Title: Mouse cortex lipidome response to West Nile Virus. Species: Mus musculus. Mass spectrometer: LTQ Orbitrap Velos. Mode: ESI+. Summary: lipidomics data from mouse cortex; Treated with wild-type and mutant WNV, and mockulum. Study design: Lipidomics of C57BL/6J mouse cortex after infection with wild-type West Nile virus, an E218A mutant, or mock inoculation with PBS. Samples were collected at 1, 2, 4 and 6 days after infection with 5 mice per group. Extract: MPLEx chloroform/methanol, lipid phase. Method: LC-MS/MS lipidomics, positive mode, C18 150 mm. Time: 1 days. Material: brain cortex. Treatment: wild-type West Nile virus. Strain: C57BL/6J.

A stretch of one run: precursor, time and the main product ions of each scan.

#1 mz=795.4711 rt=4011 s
	177.1205 / 9
	264.2917 / 24
	602.5177 / 9
	614.6613 / 27
	615.6080 / 100
	616.3722 / 9
	632.8998 / 32
	633.7670 / 60
	669.6356 / 9
	670.4624 / 11
	671.6359 / 10
	677.5863 / 9
	777.6432 / 23
	795.4674 / 34

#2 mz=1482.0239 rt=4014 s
	601.7130 / 13
	602.7386 / 23
	603.6110 / 34
	604.6302 / 34
	605.5917 / 32
	606.8065 / 9
	860.5876 / 10
	875.5179 / 11
	876.5729 / 52
	877.5563 / 74
	878.5413 / 100
	879.5404 / 65
	880.5686 / 51
	881.5417 / 23

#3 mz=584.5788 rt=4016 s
	171.0625 / 21
	185.0665 / 12
	199.0969 / 6
	423.4118 / 16
	437.4130 / 38
	451.4361 / 100
	567.3430 / 24

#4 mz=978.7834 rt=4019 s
	232.2384 / 34
	379.4485 / 31
	428.0746 / 21
	478.4902 / 32
	655.6343 / 47
	722.5708 / 22
	797.8026 / 24
	806.9700 / 24
	905.5612 / 58
	918.9103 / 67
	919.9978 / 58
	960.0680 / 100
	960.8727 / 42
	962.0916 / 51

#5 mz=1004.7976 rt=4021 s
	509.4705 / 45
	555.6505 / 31
	560.9328 / 24
	590.6391 / 45
	707.7870 / 28
	877.0498 / 25
	890.1600 / 22
	926.9509 / 54
	933.8400 / 27
	944.7672 / 22
	945.8619 / 55
	948.2922 / 72
	986.1494 / 95
	987.0283 / 100

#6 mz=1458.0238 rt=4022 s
	575.5839 / 96
	833.7745 / 100
	851.5359 / 77
	884.0486 / 48
	974.8168 / 56
	993.2021 / 47
	1170.6221 / 78
	1217.6177 / 88
	1258.1573 / 88
	1277.4119 / 93
	1317.1643 / 54
	1412.3522 / 66
	1439.0209 / 83
	1440.2257 / 82

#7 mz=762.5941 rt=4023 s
	183.9453 / 100
	184.9683 / 13
	186.0393 / 4
	743.8495 / 5
	744.9480 / 5

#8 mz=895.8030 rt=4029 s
	189.1913 / 24
	459.4982 / 43
	567.6818 / 75
	584.5380 / 32
	600.5235 / 23
	623.9283 / 38
	768.7783 / 43
	833.0057 / 28
	834.0750 / 29
	836.6710 / 59
	849.9855 / 31
	853.0696 / 27
	878.0938 / 100
	879.0022 / 45

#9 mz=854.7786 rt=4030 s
	319.2560 / 19
	403.3018 / 15
	507.4835 / 12
	553.6151 / 13
	578.8136 / 22
	626.6365 / 12
	770.4056 / 12
	784.0902 / 16
	792.7136 / 24
	813.6160 / 33
	819.8876 / 18
	835.8171 / 19
	837.8982 / 100
	838.7610 / 16

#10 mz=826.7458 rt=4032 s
	321.2769 / 12
	475.5434 / 17
	646.7665 / 24
	663.7911 / 13
	685.0608 / 20
	728.7930 / 32
	740.9075 / 16
	745.9933 / 18
	785.8204 / 17
	799.0964 / 23
	808.9104 / 100
	809.8837 / 36
	813.0670 / 25
	817.8031 / 21

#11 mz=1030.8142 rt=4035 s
	672.1354 / 59
	721.3992 / 43
	766.4778 / 42
	806.6503 / 36
	917.8086 / 63
	934.9924 / 35
	946.0642 / 35
	971.7670 / 45
	973.9015 / 23
	974.7219 / 47
	983.9846 / 41
	1000.9736 / 100
	1011.9563 / 70
	1013.1036 / 28

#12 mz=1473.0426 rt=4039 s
	575.5566 / 32
	850.6991 / 41
	871.5494 / 100
	872.5198 / 31
	873.5735 / 25
	874.5125 / 37
	875.7195 / 25
	876.6893 / 38
	877.6912 / 36
	878.5414 / 28
	896.3276 / 47
	897.6693 / 32
	898.5341 / 62
	899.5946 / 87

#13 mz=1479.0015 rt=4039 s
	95.0854 / 6
	109.1013 / 5
	256.9581 / 9
	265.2516 / 5
	274.9687 / 100
	275.9715 / 6
	601.5167 / 10
	602.5213 / 19
	603.5316 / 29
	604.5383 / 17
	605.5383 / 10
	1297.9126 / 6

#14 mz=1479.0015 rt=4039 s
	601.5318 / 14
	602.5508 / 22
	603.5715 / 30
	604.5558 / 25
	605.5820 / 7
	852.5300 / 6
	859.6672 / 5
	875.4362 / 51
	876.5052 / 69
	877.5193 / 100
	878.5111 / 70
	879.5647 / 28
	901.5338 / 5
	902.5305 / 7

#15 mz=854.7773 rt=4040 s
	188.7717 / 1
	279.0561 / 3
	566.4562 / 4
	726.7917 / 4
	729.5114 / 5
	731.6053 / 9
	737.2161 / 3
	747.5933 / 2
	772.4149 / 3
	775.4740 / 5
	792.7367 / 5
	799.5488 / 5
	824.7517 / 2
	854.7795 / 100

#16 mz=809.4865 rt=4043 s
	169.0993 / 41
	184.1579 / 41
	335.2108 / 18
	339.9361 / 34
	412.1161 / 24
	435.4774 / 49
	541.3840 / 29
	629.7677 / 29
	658.5967 / 18
	664.6704 / 28
	668.5172 / 17
	750.4854 / 30
	753.3674 / 32
	791.7568 / 100

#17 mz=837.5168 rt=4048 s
	651.7039 / 11
	652.5798 / 100

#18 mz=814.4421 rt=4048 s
	120.9663 / 8
	163.1471 / 5
	164.0083 / 16
	184.0726 / 64
	208.0015 / 6
	219.9077 / 5
	444.1578 / 5
	492.0111 / 5
	504.1981 / 6
	651.5300 / 12
	673.5160 / 35
	735.6311 / 5
	806.7153 / 5
	814.4426 / 100

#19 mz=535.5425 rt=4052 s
	461.5191 / 22
	481.5275 / 100

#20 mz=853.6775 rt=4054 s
	279.0814 / 87
	419.3545 / 39
	526.4343 / 31
	578.6290 / 83
	579.5566 / 49
	629.9706 / 41
	668.5967 / 44
	755.7794 / 37
	764.8936 / 24
	808.2952 / 36
	817.7217 / 27
	835.7959 / 100
	836.6268 / 39
	848.9552 / 36

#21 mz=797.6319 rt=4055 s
	95.0854 / 4
	109.1009 / 3
	197.0804 / 84
	198.0837 / 38
	199.0855 / 8
	766.6135 / 4
	797.6329 / 100

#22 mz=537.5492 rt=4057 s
	136.0347 / 59
	229.7551 / 22
	251.2783 / 39
	262.0659 / 23
	336.9924 / 22
	345.3744 / 72
	358.1739 / 16
	445.4685 / 35
	447.4060 / 42
	464.4828 / 24
	465.4025 / 83
	481.8610 / 57
	483.5120 / 100
	519.6579 / 78

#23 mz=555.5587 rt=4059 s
	229.0013 / 40
	239.1407 / 27
	244.9381 / 16
	284.8416 / 28
	297.1954 / 38
	309.2828 / 30
	328.2731 / 20
	431.2322 / 37
	435.0799 / 26
	445.4380 / 16
	457.7363 / 36
	467.5067 / 31
	499.2776 / 67
	537.5074 / 100

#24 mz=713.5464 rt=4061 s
	196.9977 / 100
	412.4091 / 28
	439.3752 / 55
	440.4267 / 75
	468.4519 / 20
	496.4330 / 30
	517.5498 / 24
	529.5911 / 22
	551.6241 / 17
	552.5297 / 52
	631.5892 / 15
	681.5504 / 33
	695.6908 / 62
	696.7139 / 27

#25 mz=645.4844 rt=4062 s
	197.0267 / 100
	203.1182 / 6
	237.0284 / 8
	435.4716 / 10
	449.5093 / 12
	461.4119 / 11
	495.3438 / 7
	509.4060 / 6
	521.4809 / 5
	535.4591 / 11
	563.4053 / 9
	575.5622 / 6
	613.4952 / 21
	627.5675 / 19

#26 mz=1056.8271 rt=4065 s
	402.3019 / 21
	504.3512 / 41
	589.6311 / 22
	628.6482 / 30
	774.6641 / 21
	792.7865 / 39
	873.2010 / 24
	873.9762 / 19
	997.0081 / 39
	997.8926 / 100
	1010.8593 / 23
	1021.0715 / 36
	1038.2101 / 22
	1039.2046 / 43

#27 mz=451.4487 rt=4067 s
	97.1235 / 7
	111.0675 / 7
	181.1149 / 4
	359.4344 / 7
	361.4265 / 5
	377.3409 / 17
	379.3490 / 6
	397.3844 / 100

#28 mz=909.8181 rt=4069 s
	627.8279 / 2
	649.6281 / 4
	753.2075 / 4
	791.3776 / 2
	801.6215 / 2
	812.4601 / 4
	822.2206 / 4
	837.7745 / 2
	876.0392 / 3
	888.5548 / 2
	890.9424 / 5
	891.9528 / 11
	892.9601 / 3
	909.8275 / 100

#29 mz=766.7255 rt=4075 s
	311.2603 / 11
	325.3138 / 16
	339.3546 / 9
	451.4749 / 14
	465.4021 / 15
	479.4230 / 18
	493.5009 / 26
	507.4772 / 17
	625.5316 / 95
	668.5521 / 19
	723.4507 / 28
	748.6603 / 20
	749.6864 / 29
	766.7216 / 100

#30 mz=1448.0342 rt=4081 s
	600.6688 / 25
	823.5668 / 32
	848.3370 / 30
	850.6527 / 42
	851.5350 / 42
	852.4913 / 57
	854.7266 / 32
	871.5519 / 58
	872.5686 / 88
	873.5762 / 100
	874.5450 / 43
	899.5015 / 61
	900.5358 / 37
	1430.8228 / 27

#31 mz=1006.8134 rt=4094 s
	478.5629 / 46
	616.8640 / 20
	728.7135 / 19
	750.5591 / 19
	768.8381 / 38
	921.9896 / 19
	947.0518 / 19
	951.9468 / 18
	967.8777 / 43
	970.0370 / 22
	970.9854 / 22
	988.2733 / 100
	989.0906 / 17
	989.8772 / 30

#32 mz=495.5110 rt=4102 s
	257.1862 / 26
	271.1969 / 39
	285.3318 / 41
	299.3092 / 43
	313.2939 / 33
	327.2971 / 39
	341.3812 / 34
	355.3629 / 41
	369.4212 / 54
	383.3632 / 59
	411.4708 / 25
	439.2409 / 100
	440.2297 / 22
	475.5476 / 25

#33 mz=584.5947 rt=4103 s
	271.2481 / 11
	315.2371 / 15
	385.1133 / 16
	440.2561 / 10
	465.3751 / 10
	480.5143 / 12
	505.3069 / 10
	522.2129 / 14
	523.2200 / 12
	530.4255 / 20
	540.3499 / 11
	557.3939 / 11
	566.4189 / 100
	567.5483 / 59

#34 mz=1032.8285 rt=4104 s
	504.2871 / 24
	616.5111 / 21
	748.6327 / 18
	750.7721 / 27
	768.6676 / 67
	793.7520 / 18
	848.8395 / 39
	849.8459 / 16
	971.8483 / 24
	972.8411 / 100
	973.9139 / 38
	986.8671 / 16
	1013.8394 / 27
	1015.0848 / 19

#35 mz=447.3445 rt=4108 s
	85.0869 / 6
	99.1069 / 9
	141.0886 / 69
	289.1651 / 100
	307.1226 / 22
	429.4670 / 14

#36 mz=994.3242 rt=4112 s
	146.9814 / 14
	149.0444 / 64
	167.0549 / 14
	221.0837 / 100
	222.0847 / 25
	225.0425 / 68
	226.0424 / 17
	239.0942 / 46
	240.0943 / 9
	281.0502 / 33
	295.1020 / 19
	299.0609 / 34
	300.0624 / 15
	355.0664 / 9

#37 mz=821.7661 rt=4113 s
	111.0947 / 24
	167.0164 / 27
	184.0758 / 41
	270.1634 / 30
	307.3639 / 33
	405.8700 / 27
	515.2726 / 29
	531.2771 / 27
	554.8093 / 27
	583.1061 / 34
	785.6923 / 100

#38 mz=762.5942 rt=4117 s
	183.9898 / 100
	184.9704 / 8
	743.8408 / 5
	744.7628 / 4

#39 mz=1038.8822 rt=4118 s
	451.5046 / 16
	625.2291 / 15
	754.4109 / 15
	764.8480 / 23
	795.0027 / 17
	891.8798 / 35
	961.9037 / 26
	975.9965 / 40
	979.1003 / 23
	994.2528 / 19
	1003.9653 / 36
	1020.9904 / 100
	1021.8502 / 34
	1029.8301 / 18

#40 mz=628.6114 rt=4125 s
	241.2567 / 11
	264.3245 / 32
	269.1915 / 11
	341.2915 / 100
	342.3222 / 73
	366.4525 / 13
	424.4718 / 35
	425.4520 / 22
	438.5130 / 9
	439.4492 / 8
	530.5350 / 12
	610.4744 / 49
	611.5903 / 47
	612.5330 / 11

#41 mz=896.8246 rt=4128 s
	371.1742 / 22
	479.5695 / 27
	535.6167 / 23
	598.6257 / 19
	599.6525 / 20
	601.6119 / 14
	713.7512 / 15
	809.6083 / 51
	811.7249 / 19
	833.8578 / 44
	836.7139 / 31
	837.7479 / 39
	878.5242 / 60
	879.8096 / 100

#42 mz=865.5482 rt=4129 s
	278.2042 / 11
	320.2147 / 16
	415.2894 / 11
	438.4395 / 49
	495.3154 / 13
	574.5051 / 21
	575.9329 / 28
	636.6624 / 20
	760.8484 / 17
	827.1617 / 20
	827.8583 / 35
	828.8038 / 21
	846.6003 / 35
	847.7969 / 100

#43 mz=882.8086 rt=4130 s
	199.0252 / 37
	394.1960 / 95
	464.1100 / 63
	514.5277 / 44
	561.2624 / 42
	626.4957 / 62
	674.8593 / 54
	795.6426 / 84
	808.8588 / 53
	822.0872 / 58
	823.4518 / 48
	864.2118 / 99
	864.9307 / 100
	866.0546 / 72

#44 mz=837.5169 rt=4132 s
	339.9470 / 14
	445.4882 / 58
	463.4637 / 100
	652.7022 / 5
	820.4700 / 26

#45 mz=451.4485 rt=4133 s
	359.4138 / 4
	377.4098 / 14
	397.3534 / 100

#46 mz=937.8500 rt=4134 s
	344.2648 / 16
	532.4288 / 17
	598.4298 / 20
	653.2603 / 18
	685.2012 / 39
	775.4882 / 26
	847.6298 / 19
	880.4165 / 25
	901.8324 / 33
	908.9800 / 27
	910.2045 / 40
	919.0677 / 99
	919.9102 / 100
	920.8600 / 29

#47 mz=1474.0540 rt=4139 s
	575.5822 / 35
	576.5341 / 30
	849.4199 / 68
	850.5461 / 89
	871.5151 / 52
	872.5472 / 80
	874.6840 / 31
	876.5787 / 34
	877.5199 / 66
	878.5612 / 43
	897.3794 / 60
	898.6714 / 50
	899.5065 / 79
	900.6024 / 100

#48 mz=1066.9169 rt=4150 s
	705.8367 / 4
	782.9045 / 4
	977.8290 / 6
	1004.1219 / 6
	1005.0338 / 6
	1007.8981 / 8
	1021.1187 / 4
	1022.0671 / 6
	1031.1533 / 6
	1034.7872 / 4
	1048.5615 / 5
	1049.2128 / 33
	1050.1677 / 4
	1066.9231 / 100

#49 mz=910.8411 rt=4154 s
	133.0071 / 22
	185.1530 / 35
	187.0182 / 22
	199.1649 / 37
	213.1822 / 33
	252.2549 / 22
	283.0197 / 47
	304.8073 / 26
	423.4256 / 30
	479.4803 / 100
	626.7048 / 24
	737.5286 / 34
	878.9953 / 25

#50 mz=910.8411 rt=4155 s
	306.3309 / 34
	391.3834 / 26
	578.2963 / 30
	650.5513 / 54
	653.6376 / 27
	657.5649 / 33
	689.1437 / 32
	763.6869 / 30
	782.4038 / 33
	847.7094 / 91
	852.6942 / 36
	863.6328 / 33
	892.9764 / 100
	893.9135 / 46

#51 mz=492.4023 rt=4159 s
	125.0789 / 73
	163.0684 / 32
	222.1068 / 38
	260.7646 / 23
	267.8805 / 28
	310.1968 / 31
	348.0894 / 42
	392.4742 / 51
	420.5173 / 22
	434.2210 / 55
	438.4688 / 39
	468.5341 / 25
	474.3004 / 58
	475.0403 / 100

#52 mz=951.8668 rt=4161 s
	351.2007 / 6
	352.3578 / 5
	621.5151 / 39
	622.4916 / 100
	623.5873 / 52
	624.6146 / 9
	645.5614 / 23
	646.4749 / 62
	647.5978 / 42
	648.5033 / 10
	693.5792 / 11
	694.5356 / 49
	695.5547 / 29
	933.7941 / 7

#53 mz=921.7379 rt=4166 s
	311.2488 / 5
	451.3820 / 6
	452.4459 / 5
	466.4980 / 7
	508.5502 / 6
	575.6194 / 81
	576.5681 / 100
	577.3779 / 8
	599.5022 / 7
	622.4414 / 13
	650.6993 / 7
	865.7947 / 6
	904.0396 / 9
	904.7145 / 40

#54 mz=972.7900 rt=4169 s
	625.6469 / 36
	626.5646 / 100
	627.6665 / 79
	650.6727 / 51
	651.6628 / 48
	939.8013 / 30
	953.9629 / 29
	954.8376 / 23
	955.8892 / 79

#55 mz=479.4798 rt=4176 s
	405.3959 / 18
	407.4644 / 6
	425.4375 / 100
	426.4712 / 7

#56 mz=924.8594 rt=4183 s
	351.1788 / 6
	597.5159 / 44
	598.5890 / 16
	599.5704 / 5
	621.5078 / 100
	622.4951 / 51
	623.4930 / 5
	643.4460 / 8
	645.5809 / 29
	646.4984 / 21
	669.5146 / 58
	670.5117 / 32
	671.5842 / 5
	907.8459 / 5

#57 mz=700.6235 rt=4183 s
	97.1019 / 100
	134.0553 / 88
	138.1773 / 83
	146.9176 / 81
	151.9339 / 100
	159.0288 / 83
	220.1777 / 81
	273.3043 / 88
	294.0684 / 95
	452.2437 / 100
	513.3842 / 85

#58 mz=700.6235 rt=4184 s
	682.5648 / 17
	683.6212 / 100

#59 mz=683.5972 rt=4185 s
	413.2940 / 100
	429.0755 / 17
	431.3050 / 13

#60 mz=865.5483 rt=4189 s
	339.9738 / 10
	473.4673 / 61
	491.4803 / 100
	847.4482 / 4
	848.4418 / 13

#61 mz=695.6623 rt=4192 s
	520.3379 / 5
	580.6363 / 7
	597.6583 / 10
	635.4126 / 12
	636.7230 / 8
	637.5855 / 5
	639.3903 / 9
	647.4663 / 6
	650.6671 / 16
	659.6772 / 5
	677.6550 / 36
	678.5186 / 27
	679.4542 / 14
	695.6676 / 100

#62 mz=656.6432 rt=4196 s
	241.1733 / 38
	242.1785 / 39
	243.1273 / 21
	270.2381 / 17
	423.4205 / 16
	424.3919 / 32
	425.3980 / 25
	438.3976 / 21
	439.3698 / 30
	452.4752 / 64
	453.4543 / 100
	467.5267 / 19
	638.6002 / 32
	639.5379 / 38

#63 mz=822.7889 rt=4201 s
	95.0851 / 80
	109.1012 / 58
	123.1161 / 46
	135.1161 / 58
	184.0733 / 56
	523.4620 / 54
	524.4754 / 42
	548.4694 / 60
	549.4786 / 100
	550.4913 / 89
	551.4918 / 99
	558.1627 / 38
	577.5060 / 55
	613.5745 / 42

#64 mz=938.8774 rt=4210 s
	347.2195 / 14
	401.2170 / 12
	486.4588 / 10
	631.4767 / 41
	684.4849 / 20
	812.6390 / 13
	876.9722 / 10
	878.6978 / 12
	879.9790 / 12
	881.8501 / 13
	883.8378 / 11
	920.2687 / 100
	921.2927 / 13
	922.0032 / 15

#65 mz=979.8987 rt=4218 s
	352.2604 / 5
	649.5952 / 42
	650.5741 / 100
	651.5831 / 35
	652.6764 / 13
	673.5474 / 20
	674.5771 / 35
	675.6581 / 20
	693.5852 / 22
	694.5344 / 57
	695.5249 / 27
	696.5348 / 6
	962.9803 / 5

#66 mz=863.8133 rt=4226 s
	312.3142 / 100
	433.4620 / 40
	489.5578 / 49
	577.4432 / 82
	617.2427 / 39
	663.7264 / 39
	747.1022 / 42
	750.2180 / 64
	779.8484 / 48
	796.5981 / 52
	803.7137 / 54
	809.0260 / 79
	846.0172 / 56
	847.6915 / 66

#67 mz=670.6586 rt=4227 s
	255.2646 / 38
	256.2046 / 56
	257.1894 / 15
	284.2950 / 15
	424.4147 / 23
	425.5058 / 16
	439.4448 / 19
	451.4792 / 22
	452.4794 / 71
	453.5070 / 100
	480.5889 / 38
	481.5324 / 46
	652.7255 / 31
	653.5914 / 37

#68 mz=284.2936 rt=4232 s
	224.2391 / 5
	227.2229 / 4
	248.2427 / 46
	249.2540 / 12
	266.2115 / 87
	267.2295 / 23
	284.2902 / 100

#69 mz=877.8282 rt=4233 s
	313.1740 / 4
	327.3052 / 4
	551.5240 / 4
	573.5482 / 59
	574.4974 / 14
	621.5201 / 100
	622.5464 / 18

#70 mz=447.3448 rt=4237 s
	99.0752 / 11
	141.0449 / 68
	149.0045 / 10
	289.0717 / 100
	307.1920 / 31
	429.2897 / 10

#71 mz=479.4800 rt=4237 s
	405.5005 / 14
	407.4223 / 5
	425.4378 / 100
	426.4159 / 10

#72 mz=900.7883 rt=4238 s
	287.1591 / 5
	288.1711 / 5
	577.5894 / 32
	578.5726 / 92
	579.5466 / 78
	600.5304 / 13
	601.5204 / 13
	626.5388 / 13
	627.5208 / 17
	865.8182 / 6
	882.7925 / 13
	883.7675 / 100

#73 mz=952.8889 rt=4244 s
	625.6263 / 7
	627.7341 / 8
	629.9357 / 5
	649.6390 / 100
	653.6167 / 6
	654.4430 / 5
	669.5728 / 75
	845.7711 / 7
	892.6691 / 5
	894.8087 / 7
	934.3936 / 17
	935.1855 / 29
	935.8966 / 17
	936.8210 / 5

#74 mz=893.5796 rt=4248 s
	319.3712 / 7
	340.0469 / 7
	501.5144 / 84
	502.4319 / 7
	519.6843 / 100
	611.4512 / 9
	636.9045 / 8
	637.6403 / 11
	638.7516 / 10
	834.6008 / 8
	856.8939 / 13
	874.6556 / 13
	876.0383 / 17
	876.8926 / 9

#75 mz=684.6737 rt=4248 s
	270.2351 / 38
	297.2346 / 53
	298.2182 / 69
	299.2525 / 36
	411.3828 / 35
	423.3897 / 43
	424.4162 / 98
	425.3953 / 100
	429.0615 / 54
	430.0591 / 36
	439.4259 / 40
	452.4610 / 79
	453.5254 / 94
	667.5759 / 55

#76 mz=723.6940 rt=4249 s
	361.1885 / 26
	364.2516 / 78
	386.1945 / 26
	599.6071 / 70
	625.5518 / 83
	626.5538 / 31
	663.4648 / 26
	664.3342 / 17
	678.7212 / 14
	681.4716 / 65
	687.7448 / 23
	705.5820 / 55
	706.5854 / 100
	707.4253 / 28

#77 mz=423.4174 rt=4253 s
	331.3587 / 4
	349.3142 / 16
	351.4264 / 5
	369.3809 / 100

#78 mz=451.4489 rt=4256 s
	361.3743 / 5
	377.3852 / 14
	379.2996 / 7
	397.3925 / 100
	398.2632 / 4
	433.5050 / 4

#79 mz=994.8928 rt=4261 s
	423.4742 / 86
	451.4154 / 65
	507.4771 / 39
	581.5797 / 65
	595.4915 / 52
	609.4847 / 100
	763.5983 / 61
	791.8009 / 78
	819.8011 / 49
	833.8568 / 49
	931.9507 / 62
	976.0798 / 46
	977.0228 / 54
	977.7838 / 59

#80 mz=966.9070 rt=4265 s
	479.5219 / 4
	525.5359 / 3
	633.7817 / 3
	657.4555 / 3
	709.4960 / 8
	710.5560 / 8
	763.6199 / 4
	879.3719 / 4
	907.6503 / 3
	910.9042 / 4
	948.1321 / 11
	949.0823 / 10
	950.0306 / 9
	966.8990 / 100

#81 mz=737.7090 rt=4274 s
	184.0728 / 100
	185.0764 / 35
	186.0773 / 31
	187.0817 / 6
	278.2692 / 4
	505.8655 / 4

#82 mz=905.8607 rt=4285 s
	327.2058 / 5
	579.5908 / 11
	599.5862 / 4
	601.5803 / 72
	602.5612 / 24
	604.5984 / 7
	605.6001 / 12
	606.5784 / 7
	621.5420 / 100
	622.5249 / 28
	649.5785 / 75
	650.5558 / 26
	888.8270 / 9

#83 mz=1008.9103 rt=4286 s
	423.3920 / 59
	437.4730 / 33
	451.4430 / 100
	595.5078 / 85
	623.4622 / 76
	777.7788 / 44
	791.7375 / 45
	819.7335 / 34
	833.8660 / 62
	847.8453 / 37
	946.0118 / 36
	990.0637 / 41
	991.0599 / 49
	991.7800 / 33

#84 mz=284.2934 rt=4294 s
	170.1920 / 4
	248.2678 / 41
	266.2624 / 100
	267.3232 / 18

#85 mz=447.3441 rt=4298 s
	85.0681 / 15
	99.1049 / 13
	141.0453 / 85
	149.0114 / 17
	203.1656 / 4
	235.8470 / 6
	284.3484 / 6
	286.8214 / 5
	289.2393 / 100
	307.2368 / 42
	387.2332 / 7
	429.4468 / 33
	430.4523 / 8
	431.1824 / 4

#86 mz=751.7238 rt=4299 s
	361.3662 / 24
	364.2825 / 68
	365.3720 / 4
	389.2722 / 14
	390.2947 / 11
	391.3387 / 6
	392.3963 / 100
	610.6825 / 9
	611.5667 / 6
	688.8219 / 5
	709.4869 / 16
	734.0532 / 20
	734.6957 / 36
	735.6219 / 7

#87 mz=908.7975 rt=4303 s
	597.5718 / 11
	599.5861 / 16
	600.5771 / 19
	601.5906 / 50
	602.5913 / 24
	604.7090 / 11
	623.5244 / 64
	624.6248 / 100
	625.5323 / 70
	626.5026 / 86
	627.6400 / 37
	628.6414 / 22
	651.5946 / 46
	652.6054 / 30

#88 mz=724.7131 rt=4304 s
	311.2598 / 60
	312.2829 / 48
	351.3860 / 25
	361.3564 / 11
	364.2199 / 23
	365.2086 / 23
	451.4539 / 48
	452.4657 / 100
	466.5616 / 15
	480.5762 / 12
	627.6588 / 31
	689.7228 / 15
	707.6792 / 19
	708.6459 / 34

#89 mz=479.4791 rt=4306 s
	387.3608 / 4
	405.4014 / 18
	425.4119 / 100
	426.4357 / 4

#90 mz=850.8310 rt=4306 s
	451.4916 / 4
	549.5535 / 15
	551.4927 / 94
	577.5283 / 100
	579.5842 / 33
	715.6987 / 4
	832.7504 / 7
	833.8284 / 17

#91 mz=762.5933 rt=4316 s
	183.9797 / 100
	184.9891 / 8
	378.2863 / 5
	465.4519 / 4
	577.6340 / 4
	744.8077 / 6
	745.8105 / 8
